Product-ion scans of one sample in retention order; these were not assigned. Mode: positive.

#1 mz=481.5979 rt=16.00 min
mz,intensity
239.101,40
283.130,104
284.171,35
325.189,146
355.159,999
356.172,231
453.233,108
465.210,31

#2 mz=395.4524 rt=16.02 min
mz,intensity
197.218,146
251.089,253
252.132,98
269.062,210
270.083,130
271.235,117
283.186,123
284.239,114
293.196,574
294.200,162
295.191,85
307.193,164
311.262,999
312.129,225
325.165,179
335.275,131
348.222,129
349.142,141
351.399,105
377.276,933
377.745,86
378.233,204

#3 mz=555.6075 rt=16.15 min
mz,intensity
273.105,39
461.392,232
462.307,34
519.378,999
520.375,252
521.379,61

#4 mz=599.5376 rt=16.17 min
mz,intensity
271.116,242
286.997,184
310.335,226
313.143,730
314.166,858
349.053,243
365.155,236
374.930,203
399.147,226
401.303,215
430.285,232
508.460,187
511.262,292
527.022,216
539.247,222
552.231,432
555.229,999
556.223,200
580.272,285
581.312,203
581.524,345
582.339,242

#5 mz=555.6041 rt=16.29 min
mz,intensity
327.095,63
371.142,126
461.332,222
462.465,44
467.136,34
511.199,35
519.403,999
520.414,329
521.339,39
528.328,34
537.370,42
538.464,39

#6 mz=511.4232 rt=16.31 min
mz,intensity
177.076,233
256.215,304
258.909,180
283.076,980
300.137,275
318.147,311
327.115,700
377.160,201
383.155,178
405.178,221
411.179,161
440.679,262
465.285,300
466.240,198
467.095,312
468.803,238
492.236,391
493.198,454
494.022,309
494.964,164
495.324,999
496.397,233

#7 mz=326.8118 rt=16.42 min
mz,intensity
131.152,35
132.063,41
174.924,44
186.213,999
187.191,212
190.962,39
199.012,238
229.997,106
231.035,141
295.104,106
299.166,59
313.012,50

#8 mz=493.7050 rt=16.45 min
mz,intensity
269.140,150
381.225,999
382.267,268
383.212,33

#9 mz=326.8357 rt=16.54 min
mz,intensity
131.057,105
184.031,64
185.009,32
186.168,999
191.063,82
199.011,317
228.973,70
230.050,118
231.084,213
232.013,32
295.004,72
313.098,48

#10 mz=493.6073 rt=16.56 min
mz,intensity
262.961,121
265.022,105
269.118,151
283.054,114
285.897,80
286.981,80
309.084,81
319.959,94
359.085,74
381.151,999
381.320,117
382.150,158
423.267,100
446.183,113
447.016,102
447.409,91
448.272,72
450.411,105
452.392,93
472.366,96
475.090,70
476.464,90

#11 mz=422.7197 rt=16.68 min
mz,intensity
134.100,274
148.100,125
296.232,69
322.315,80
323.197,36
336.253,999
337.227,366
338.324,37
350.246,78
351.252,57
377.261,61

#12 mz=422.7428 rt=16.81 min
mz,intensity
134.095,83
148.120,117
322.273,72
336.259,999
337.246,271
350.285,118
351.292,55

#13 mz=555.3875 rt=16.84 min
mz,intensity
175.001,277
221.029,261
222.209,240
257.272,274
257.990,244
270.318,381
284.178,365
304.158,266
311.263,499
320.147,362
327.069,999
371.286,374
385.273,231
400.130,276
448.928,285
495.115,440
507.214,300
509.302,318
511.294,431
536.281,454
539.053,222
539.402,256

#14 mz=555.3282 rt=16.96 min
mz,intensity
213.085,338
270.272,452
283.128,549
283.340,359
297.103,957
317.169,360
327.152,999
371.146,821
384.304,721
444.928,323
449.054,366
467.287,277
474.428,380
511.259,627
512.201,287
520.338,387
526.209,486
532.116,634
536.297,495
537.103,273
538.269,633
538.510,347

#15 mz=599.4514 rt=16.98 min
mz,intensity
221.147,464
366.241,597
386.053,368
415.107,712
418.272,282
421.897,291
423.303,260
467.320,388
507.306,920
511.344,331
537.234,473
538.225,290
545.459,582
553.233,586
555.167,999
556.334,322
565.151,277
565.428,604
579.929,283
580.368,363
581.172,520
582.591,260

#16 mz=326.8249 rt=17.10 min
mz,intensity
131.076,60
152.114,30
159.087,32
174.896,34
184.111,37
186.224,999
191.024,43
199.093,152
200.013,36
230.100,100
231.055,229
271.066,41
295.028,43

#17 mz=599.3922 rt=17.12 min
mz,intensity
287.272,479
305.211,368
319.242,457
327.991,401
331.241,373
343.226,782
362.928,304
371.044,518
390.334,395
414.803,398
424.180,335
473.326,349
511.117,277
519.130,278
526.147,287
527.516,345
537.251,562
553.463,299
555.198,999
556.208,365
570.300,799
581.302,520

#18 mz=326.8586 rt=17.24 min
mz,intensity
131.105,288
159.011,169
163.181,122
184.084,83
185.841,60
187.220,643
191.147,293
199.031,999
200.078,193
213.034,110
216.048,177
230.062,489
231.071,803
232.029,91
241.236,87
245.964,167
246.206,79
273.084,62
295.080,436
296.023,62
309.076,96
313.050,160

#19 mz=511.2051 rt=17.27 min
mz,intensity
254.053,138
256.162,210
283.059,581
283.240,162
284.134,133
295.209,112
317.049,102
327.088,283
327.263,115
388.056,155
413.232,264
415.085,170
431.304,91
449.209,110
464.415,149
465.000,133
466.346,203
467.196,300
493.167,392
494.475,999
495.417,122
509.173,160

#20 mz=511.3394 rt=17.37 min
mz,intensity
177.009,268
227.157,222
270.303,216
283.194,999
311.198,188
311.710,228
314.204,227
327.093,890
361.209,193
378.335,231
382.366,530
388.147,208
409.303,209
437.492,226
453.211,297
465.177,287
466.428,195
467.168,530
476.332,237
494.252,289
494.677,463
495.207,492

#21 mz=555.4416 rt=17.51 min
mz,intensity
215.022,202
231.053,234
283.220,339
327.108,294
371.090,152
379.204,234
443.335,202
459.306,156
467.109,266
485.211,158
491.366,193
511.153,698
512.203,258
513.303,175
521.368,999
536.153,349
536.392,166
537.214,395
537.363,182
538.354,173
538.556,246
539.250,224

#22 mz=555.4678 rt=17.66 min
mz,intensity
225.053,297
225.772,514
327.212,664
371.155,999
386.753,291
387.335,277
388.685,396
405.073,319
415.118,716
465.123,362
471.397,274
509.264,452
511.090,517
518.362,281
521.566,400
531.873,389
536.410,559
537.299,561
537.506,315
539.309,570
547.835,281
553.526,308

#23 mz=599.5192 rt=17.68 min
mz,intensity
263.142,548
297.116,525
339.022,568
371.111,514
413.147,539
414.272,742
416.241,948
433.835,543
449.084,576
500.334,495
513.961,768
530.381,550
538.523,494
555.021,766
555.227,701
556.242,999
559.084,667
564.421,534
570.540,998
577.617,723
581.303,971
582.118,701

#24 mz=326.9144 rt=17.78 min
mz,intensity
149.113,48
184.216,61
186.225,999
187.218,123
191.078,40
199.093,281
200.037,37
229.102,53
230.014,100
231.079,359
244.073,74
264.021,36
283.053,53
285.179,66
295.051,76
300.121,35
313.006,93

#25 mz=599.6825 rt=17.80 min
mz,intensity
193.057,571
320.221,417
360.185,600
367.334,499
375.866,463
401.804,464
449.123,499
523.198,535
537.242,489
539.508,722
551.835,444
553.013,520
553.767,427
555.208,861
558.985,568
567.803,463
568.615,477
577.069,533
580.089,474
581.543,733
582.336,999
597.403,866

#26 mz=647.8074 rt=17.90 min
mz,intensity
235.038,104
235.986,30
291.050,91
329.149,135
330.143,31
347.144,106
348.188,64
385.183,349
386.171,85
403.203,40
423.176,43
424.188,36
441.244,999
442.301,211
443.183,31
479.195,41
535.341,41
591.318,354
592.329,218
593.427,48

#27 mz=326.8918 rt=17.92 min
mz,intensity
130.988,85
182.897,82
186.222,999
187.217,246
198.957,330
212.963,66
225.022,97
228.940,133
230.089,249
231.078,523
252.140,171
257.028,134
269.140,71
285.169,146
289.130,104
293.091,115
295.043,124
296.159,89
299.196,181
301.909,66
307.057,129
322.740,111

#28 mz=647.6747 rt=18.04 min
mz,intensity
189.160,35
234.979,84
273.067,89
274.105,45
291.096,116
311.098,60
329.123,184
330.056,40
347.142,194
348.113,45
367.113,62
385.237,332
386.235,150
403.191,46
423.243,38
441.247,999
442.219,291
535.232,125
591.312,423
592.335,141
593.392,39
602.772,37

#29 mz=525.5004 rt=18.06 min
mz,intensity
184.975,407
322.053,325
379.071,417
400.803,651
423.272,376
425.243,558
444.960,424
466.243,321
480.964,509
485.111,664
489.897,322
494.178,540
500.741,820
504.672,763
506.522,999
506.957,427
507.741,404
508.996,654
511.209,367
512.084,529
516.710,724
522.493,475

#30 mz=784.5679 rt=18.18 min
mz,intensity
259.178,742
437.679,363
503.303,559
522.384,510
529.212,401
574.991,999
575.434,410
585.490,370
599.302,673
662.745,562
676.897,425
686.492,457
719.367,646
737.418,384
739.116,351
754.459,490
764.318,622
765.487,508
765.971,549
767.241,518
773.554,501
774.029,398

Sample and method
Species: Fungi
MS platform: amaZon X
Study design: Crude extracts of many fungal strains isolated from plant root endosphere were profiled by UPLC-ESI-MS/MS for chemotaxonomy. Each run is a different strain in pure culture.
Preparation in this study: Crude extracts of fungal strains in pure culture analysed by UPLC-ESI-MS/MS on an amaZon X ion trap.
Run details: method: UPLC-ESI-MS/MS, amaZon X; material: crude extract of pure fungal culture; setting: root endosphere isolate
Project: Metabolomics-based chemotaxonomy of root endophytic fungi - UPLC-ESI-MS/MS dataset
